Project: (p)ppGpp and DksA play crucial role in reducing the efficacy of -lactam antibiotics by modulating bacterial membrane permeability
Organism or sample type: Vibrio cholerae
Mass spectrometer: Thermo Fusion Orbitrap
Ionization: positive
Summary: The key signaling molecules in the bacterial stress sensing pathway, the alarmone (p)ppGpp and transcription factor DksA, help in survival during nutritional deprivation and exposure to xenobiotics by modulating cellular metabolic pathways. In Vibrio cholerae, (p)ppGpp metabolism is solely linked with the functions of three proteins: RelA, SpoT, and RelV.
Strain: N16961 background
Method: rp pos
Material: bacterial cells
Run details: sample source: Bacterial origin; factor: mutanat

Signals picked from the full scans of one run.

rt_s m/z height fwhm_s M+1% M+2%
543 307.1159 1.4e4 11 - -
543 478.1465 7.9e3 27 - -
543 225.0886 5.3e3 14 - -
545 239.1257 2.9e4 9 - -
545 240.1651 1.4e4 140 - -
545 140.0319 1.3e4 158 - -
545 229.1200 1.2e4 9 - -
545 118.0686 9.2e3 152 - -
545 243.0992 9.0e3 25 - -
545 185.0808 7.3e3 21 - -
545 72.0446 7.1e3 9 - -
545 307.1516 7.0e3 25 - -
545 306.2429 5.4e3 9 - -
547 179.1043 2.2e4 7 - -
547 367.2692 1.2e4 7 - -
547 163.1118 8.4e3 12 - -
547 105.0398 7.6e3 89 - -
547 341.2664 7.3e3 115 - -
547 282.2792 6.6e3 163 - -
549 184.0581 3.0e4 142 - -
549 163.0390 3.0e4 9 - -
549 181.0495 2.1e4 7 - -
549 205.9877 2.0e4 140 - -
549 82.9450 7.9e3 59 - -
549 365.1055 7.3e3 20 - -
549 335.1653 7.1e3 11 - -
549 319.1416 6.9e3 51 - -
550 279.1203 2.5e4 7 - -
550 251.1283 1.7e4 7 - -
550 205.1221 1.0e4 14 - -
550 81.0172 7.4e3 119 - -
550 189.1275 6.8e3 7 - -
550 315.1567 6.7e3 27 - -
550 163.9876 5.1e3 25 - -
552 193.1224 2.3e4 23 - -
552 115.1118 2.1e4 20 - -
552 419.1700 2.0e4 14 - -
552 237.1458 1.4e4 25 - -
552 288.1806 9.7e3 30 - -
552 134.0380 5.7e3 55 - -
554 150.1125 2.9e4 66 - -
554 305.1359 2.4e4 12 - -
554 235.1331 1.1e4 16 - -
554 313.1987 9.4e3 85 - -
554 185.0809 6.3e3 9 - -
556 482.3243 2.6e4 30 29 -
556 243.1955 2.4e4 5 - -
556 283.1177 2.2e4 12 - -
556 187.1329 1.3e4 11 - -
556 137.0962 1.0e4 85 - -
556 233.0769 7.8e3 25 - -
556 229.1799 7.4e3 23 - -
556 161.0962 7.0e3 11 - -
556 81.0530 5.6e3 11 - -
556 253.1800 5.5e3 20 - -
557 279.0934 2.8e4 11 - -
557 243.1355 1.3e4 11 - -
557 206.1023 1.3e4 96 - -
557 241.1799 1.2e4 14 - -
557 185.0961 1.1e4 9 - -
557 231.0996 9.2e3 46 - -
557 483.2718 6.6e3 18 - -
559 261.1460 3.0e4 9 - -
559 245.1147 2.8e4 7 - -
559 353.2299 1.0e4 7 - -
561 177.1274 2.0e4 12 - -
561 205.1223 1.8e4 9 - -
561 174.1278 1.0e4 9 - -
561 287.1255 8.1e3 18 - -
561 313.2738 7.4e3 78 - -
561 403.1746 6.9e3 9 - -
563 207.1378 9.5e3 64 - -
563 695.4858 7.9e3 9 - -
566 565.8665 2.8e4 7 - -
566 807.4229 1.3e4 43 - -
566 467.1591 9.6e3 14 - -
566 263.1640 9.5e3 16 - -
566 584.4732 7.3e3 18 - -
568 167.1431 1.5e4 50 - -
568 396.1394 1.2e4 7 - -
568 147.1200 1.0e4 57 - -
568 501.3762 9.9e3 14 - -
570 87.0442 1.9e4 9 - -
570 183.1380 1.4e4 57 - -
572 257.1148 2.7e4 9 - -
572 341.3164 2.2e4 7 - -
572 235.1327 2.0e4 12 - -
572 165.1274 1.7e4 34 - -
572 289.1800 1.0e4 28 - -
572 233.1523 8.3e3 25 - -
572 540.4471 6.4e3 12 - -
573 175.1118 2.6e4 14 - -
573 263.0562 1.8e4 16 - -
573 237.1849 1.5e4 7 - -
573 303.2894 1.3e4 20 - -
573 299.2581 6.9e3 9 - -
575 393.2970 2.7e4 14 - -
575 451.1646 2.2e4 12 - -
575 478.3680 1.6e4 20 - -
575 215.1642 1.2e4 325 - -
575 277.0719 1.1e4 14 - -
575 457.3501 9.8e3 16 - -
575 372.3191 8.7e3 16 - -
575 181.1223 8.1e3 9 - -
577 407.3015 2.7e4 14 - -
577 293.1359 1.8e4 7 - -
577 379.2820 1.4e4 14 - -
577 249.1489 1.4e4 11 - -
577 312.2171 1.1e4 11 - -
577 259.1308 1.1e4 12 - -
577 80.9480 7.8e3 21 - -
579 239.1252 1.5e4 11 - -
579 141.0911 1.5e4 25 - -
579 257.1359 9.7e3 78 - -
579 277.2650 8.0e3 28 - -
580 186.1853 1.7e4 5 - -
580 172.1696 1.6e4 11 - -
580 790.4470 1.2e4 23 - -
580 828.4003 1.1e4 23 - -
580 121.1013 6.9e3 14 - -
582 816.4471 2.0e4 43 54 49
582 207.1378 2.0e4 11 - -
582 845.4642 1.5e4 30 - -
582 251.1617 1.2e4 25 - -
582 371.1628 1.2e4 75 - -
582 120.9808 1.1e4 30 - -
582 162.9737 8.4e3 34 - -
584 765.4654 2.4e4 44 49 -
584 242.2479 2.1e4 11 - -
584 806.4182 1.9e4 43 - -
584 823.4831 1.9e4 34 36 -
584 189.1274 1.4e4 16 - -
584 121.0165 8.9e3 20 - -
584 208.1544 8.3e3 28 - -
584 678.4702 8.1e3 25 - -
584 133.0860 6.3e3 27 - -
586 244.2271 1.7e4 12 - -
586 253.1801 1.3e4 27 - -
586 275.1619 1.2e4 11 - -
586 370.7482 1.0e4 27 - -
586 704.4867 9.6e3 14 - -
586 485.8430 8.6e3 36 - -
586 785.5004 8.2e3 12 - -
586 123.1169 7.9e3 23 - -
588 213.1250 1.8e4 7 - -
588 555.2566 1.5e4 16 - -
588 721.6481 1.1e4 11 - -
588 373.3790 9.6e3 9 - -
588 365.1057 8.8e3 36 - -
588 183.1744 8.0e3 27 - -
588 191.9721 7.6e3 25 - -
588 113.0962 6.8e3 11 - -
589 187.1117 1.5e4 11 - -
589 553.2409 1.3e4 20 - -
589 711.4533 1.1e4 20 - -
589 225.1851 8.5e3 11 - -
591 728.0085 1.5e4 41 - -
591 223.2057 9.8e3 100 - -
591 173.0785 6.8e3 23 - -
593 253.1409 2.1e4 20 - -
593 165.0907 1.8e4 9 - -
593 712.5119 9.7e3 37 - -
593 197.1148 8.4e3 11 - -
593 203.1067 8.0e3 11 - -
595 367.2092 2.2e4 11 - -
595 743.9833 2.0e4 34 - -
595 695.4859 1.8e4 48 - -
595 800.4750 1.7e4 41 - -
595 320.3160 1.4e4 27 - -
595 750.9929 1.4e4 32 - -
595 784.4975 1.3e4 37 - -
595 716.2865 9.0e3 23 - -
595 329.1724 7.7e3 11 - -
596 325.2714 2.2e4 12 - -
596 293.2089 1.9e4 11 - -
596 335.2193 1.2e4 21 - -
596 303.2894 1.2e4 7 - -
596 760.5781 1.1e4 7 - -
596 596.4214 1.1e4 11 - -
596 233.0769 8.7e3 27 - -
598 289.1411 2.7e4 7 - -
598 706.5019 2.4e4 36 48 -
598 209.1536 2.2e4 11 - -
598 677.4811 2.2e4 9 - -
598 672.5259 2.2e4 7 - -
598 727.5075 1.8e4 32 - -
598 754.4795 1.8e4 43 45 -
598 442.3011 9.4e3 52 - -
598 295.2268 8.7e3 16 - -
598 121.1013 8.3e3 14 - -
598 164.1046 6.6e3 11 - -
600 247.1695 1.9e4 16 - -
600 218.1540 1.8e4 7 - -
600 459.3281 9.9e3 11 - -
600 598.3975 9.2e3 14 - -
600 617.9332 9.2e3 12 - -
600 341.2664 8.6e3 32 - -
600 616.4993 7.3e3 23 - -
602 452.3947 2.9e4 7 - -
602 257.1511 2.9e4 7 - -
